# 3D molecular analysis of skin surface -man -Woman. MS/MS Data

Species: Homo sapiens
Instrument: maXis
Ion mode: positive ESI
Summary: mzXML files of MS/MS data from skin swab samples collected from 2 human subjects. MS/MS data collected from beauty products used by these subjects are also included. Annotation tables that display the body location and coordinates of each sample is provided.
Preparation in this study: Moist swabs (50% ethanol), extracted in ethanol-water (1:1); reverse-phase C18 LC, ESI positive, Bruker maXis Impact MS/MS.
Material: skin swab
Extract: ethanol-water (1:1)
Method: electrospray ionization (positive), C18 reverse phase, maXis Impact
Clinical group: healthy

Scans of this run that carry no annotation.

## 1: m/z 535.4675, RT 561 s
vs (60-100%): 535.470. m (5-25%): 129.985, 158.961, 171.094, 176.018, 298.355, 394.682, 465.181, 528.905, 533.453. w (0-5%): 264.762, 332.853, 430.923, 431.278, 455.653, 524.734, 527.556, 532.440.

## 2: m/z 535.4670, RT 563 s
vs (60-100%): 535.471. s (25-60%): 533.464. m (5-25%): 168.971, 226.963, 288.173, 423.331, 448.453, 493.351, 499.346, 499.863, 526.840, 532.360, 533.375, 533.679, 533.863. w (0-5%): 112.088, 268.266, 521.759.

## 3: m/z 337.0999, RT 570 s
vs (60-100%): 337.097. m (5-25%): 254.752, 261.206, 268.162, 271.156, 296.301, 335.142, 335.203. w (0-5%): 193.181.

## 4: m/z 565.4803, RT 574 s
vs (60-100%): 565.483. s (25-60%): 226.952, 294.938, 362.928, 430.913. m (5-25%): 145.135, 284.259, 287.139, 321.939, 328.680, 431.904, 522.322, 529.905, 546.607, 562.425, 562.538, 563.359, 563.424.

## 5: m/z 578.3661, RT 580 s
vs (60-100%): 578.371. m (5-25%): 108.943, 142.935, 226.942, 261.017, 273.188, 303.141, 442.872, 445.675, 520.342, 552.014, 574.915, 575.367, 575.434, 575.565, 575.734, 575.925, 576.394.

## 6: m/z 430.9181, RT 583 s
vs (60-100%): 226.951. m (5-25%): 127.010, 159.966, 172.987, 176.997, 207.200, 245.052, 294.936, 311.296, 360.940, 362.927, 363.917, 365.142, 413.996, 429.297, 429.307, 429.321, 429.380.

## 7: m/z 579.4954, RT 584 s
vs (60-100%): 579.497. m (5-25%): 265.181, 282.287, 309.144, 321.318, 446.907, 447.922, 525.480, 528.518, 532.024, 553.259, 566.885, 576.367, 576.465, 576.507, 577.364, 577.435, 577.483.

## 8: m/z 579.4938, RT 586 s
vs (60-100%): 579.494. m (5-25%): 153.074, 162.941, 226.948, 227.188, 243.950, 263.117, 282.283, 311.300, 317.186, 327.199, 350.815, 365.141, 441.299, 557.311, 576.331, 576.481, 577.469.

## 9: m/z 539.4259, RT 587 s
vs (60-100%): 539.421. s (25-60%): 336.932. m (5-25%): 82.891, 91.958, 226.949, 284.326, 296.797, 336.842, 337.953, 427.513, 437.189, 470.369, 474.930, 536.361, 536.595, 537.237, 537.445, 537.612.

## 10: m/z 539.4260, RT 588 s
vs (60-100%): 539.427. s (25-60%): 200.947, 226.964, 268.985, 284.341, 296.343, 336.953, 536.364, 536.608, 537.245, 537.631. m (5-25%): 103.025, 200.111, 211.133, 332.964, 336.928, 357.761, 537.397.

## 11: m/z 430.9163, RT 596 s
vs (60-100%): 226.952. m (5-25%): 158.965, 198.052, 204.835, 226.912, 227.953, 245.034, 261.120, 293.219, 294.934, 301.881, 305.168, 311.296, 362.923, 363.934, 364.912, 428.240, 429.208.

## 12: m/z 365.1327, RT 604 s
vs (60-100%): 154.825, 234.122, 246.862, 268.915, 282.905, 294.788, 322.857. s (25-60%): 297.872, 362.891.

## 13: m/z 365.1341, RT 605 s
vs (60-100%): 365.135. m (5-25%): 158.969, 164.821, 174.154, 183.997, 197.028, 242.147, 243.084, 243.273, 247.902, 307.760, 316.278, 334.254, 351.262, 363.243. w (0-5%): 313.305.

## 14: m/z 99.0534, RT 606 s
vs (60-100%): 97.021.

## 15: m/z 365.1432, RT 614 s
vs (60-100%): 235.907, 325.150. s (25-60%): 117.088, 329.868, 348.852. m (5-25%): 267.787, 362.856.
